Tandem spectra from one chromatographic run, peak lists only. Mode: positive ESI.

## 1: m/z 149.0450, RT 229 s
149.0449 41
123.9016 13
121.0384 20
121.0286 100
115.9707 11
93.0372 55
91.0580 69
75.0265 18
73.0474 44
65.0392 23

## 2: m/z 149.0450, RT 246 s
149.0449 34
121.0284 41
93.0367 44
91.0579 100
75.0265 22
73.0472 50
71.0622 12
65.0394 17

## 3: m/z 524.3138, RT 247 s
459.0917 7
369.1807 12
358.7696 5
230.0707 7
181.0255 11
93.9078 5
58.0658 100

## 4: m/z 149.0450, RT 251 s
149.0450 49
121.0284 31
93.0709 11
93.0370 46
91.0579 100
75.0268 33
73.0804 11
73.0474 40
65.0394 13
50.9185 10

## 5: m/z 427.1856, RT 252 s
427.1853 100
403.4962 1
371.1231 19
309.1223 18
303.3172 2
253.0602 6
221.0406 2
221.0182 24
218.7931 2
218.7667 4
180.0716 1
159.0629 27
101.0116 1

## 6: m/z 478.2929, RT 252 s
231.0782 14
220.0844 4
175.0155 13
83.0495 4
74.0970 100
57.0706 10

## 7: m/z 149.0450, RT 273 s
149.0446 54
121.0383 16
121.0284 38
107.0853 14
93.0368 43
91.0579 100
75.0268 24
73.0473 45

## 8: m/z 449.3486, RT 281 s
376.2594 95
302.1854 6
74.0970 100
57.0706 10

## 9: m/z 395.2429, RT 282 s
387.1950 7
259.1690 100
220.7495 13
203.1059 15
163.1111 26
152.9857 7
131.0564 6
128.9893 7
83.0489 8
57.0706 8

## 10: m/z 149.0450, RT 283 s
149.0451 69
121.0393 22
121.0290 60
115.0669 18
93.0370 49
91.0579 100
75.0269 34
73.0475 71

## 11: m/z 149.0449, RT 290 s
149.0452 50
133.0689 13
121.0380 12
121.0288 56
115.1162 12
93.0705 14
93.0371 40
91.0579 100
75.0266 35
73.0474 37

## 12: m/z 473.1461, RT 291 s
473.1461 100
417.0833 17
409.1747 33
309.1232 2
266.9795 4
205.0236 9

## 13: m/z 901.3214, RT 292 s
451.1642 25
433.1540 10
395.1018 100
387.1930 11
377.0915 35
339.0394 14
331.1303 76
321.0290 10
313.1192 7
275.0677 15
231.0783 8
227.0465 5
175.0155 33
165.0311 36
147.0207 7
135.0207 7
117.0102 19
83.0496 23

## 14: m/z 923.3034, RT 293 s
473.1462 100
417.0831 10
409.1749 17
205.0239 4

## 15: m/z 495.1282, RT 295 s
495.1287 100
431.1569 8
401.1452 6
368.4543 3
331.1037 15
245.1722 3
220.8378 10
126.9530 6
124.9376 12
60.0717 3
55.0132 4

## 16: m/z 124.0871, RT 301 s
124.0868 100
83.0608 6

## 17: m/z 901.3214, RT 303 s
451.1641 86
433.1534 34
395.1017 50
387.1927 36
377.0911 31
369.1814 5
339.0390 8
331.1301 100
321.0286 9
313.1199 6
275.0678 13
231.0778 10
227.0471 4
181.0260 7
175.0155 32
165.0311 25
147.0206 7
135.0206 6
117.0101 18
83.0496 22

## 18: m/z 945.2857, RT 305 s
495.1283 100
473.1463 44
409.1738 24
331.1018 6

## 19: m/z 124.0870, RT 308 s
124.0869 100
83.0606 10

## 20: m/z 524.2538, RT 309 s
451.1646 30
433.1544 11
395.1010 19
387.1924 13
377.0915 10
331.1305 30
175.0157 10
165.0310 8
117.0102 6
83.0495 5
74.0970 100
57.0706 13

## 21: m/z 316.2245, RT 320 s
316.2277 100
303.3287 9
270.1911 7
214.1313 9
200.1159 6
188.1151 60
187.1114 29
99.1143 5

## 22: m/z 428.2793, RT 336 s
150.1115 6
119.0855 18
74.0970 100
57.0703 10

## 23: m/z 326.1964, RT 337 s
303.1802 23
237.0970 41
221.1025 16
171.0139 100
155.0190 22
153.0030 11

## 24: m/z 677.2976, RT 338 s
677.2941 100
621.2336 24
536.4749 6
471.1289 6
461.0315 3
409.1745 55
353.1124 3
257.9121 3
81.0702 2
57.0706 3

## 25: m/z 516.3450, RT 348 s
387.1927 18
331.1303 34
220.2290 4
175.0151 12
74.0971 100
57.0706 12

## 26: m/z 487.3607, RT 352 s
487.3607 100
255.8909 5
224.7383 9
201.8995 6
104.9101 5
74.0970 36

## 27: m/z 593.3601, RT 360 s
419.2345 19
363.1717 100
307.1093 72
251.0467 74
218.0853 7
83.0497 4
57.0706 16

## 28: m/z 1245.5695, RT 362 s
609.2705 100
591.2594 42
559.2336 17
550.2549 8
531.2390 30
515.2427 12
503.2442 6
485.2335 5

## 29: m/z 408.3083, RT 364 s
266.1726 5
250.1776 36
221.1749 6
206.1514 10
192.1364 7
178.1205 11
164.1048 10
150.0891 11
136.0736 8
122.0580 5
108.0424 10
94.0268 43
81.0190 100

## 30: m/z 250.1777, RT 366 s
250.1776 100
218.1237 13
218.0964 14
126.8598 4

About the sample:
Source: Synechococcus elongatus
Acquired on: Q Exactive HF
This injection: extract: ethyl acetate, resuspended in 50% methanol; material: cell extract; treatment: no protein control; genotype: cutA knockout
Data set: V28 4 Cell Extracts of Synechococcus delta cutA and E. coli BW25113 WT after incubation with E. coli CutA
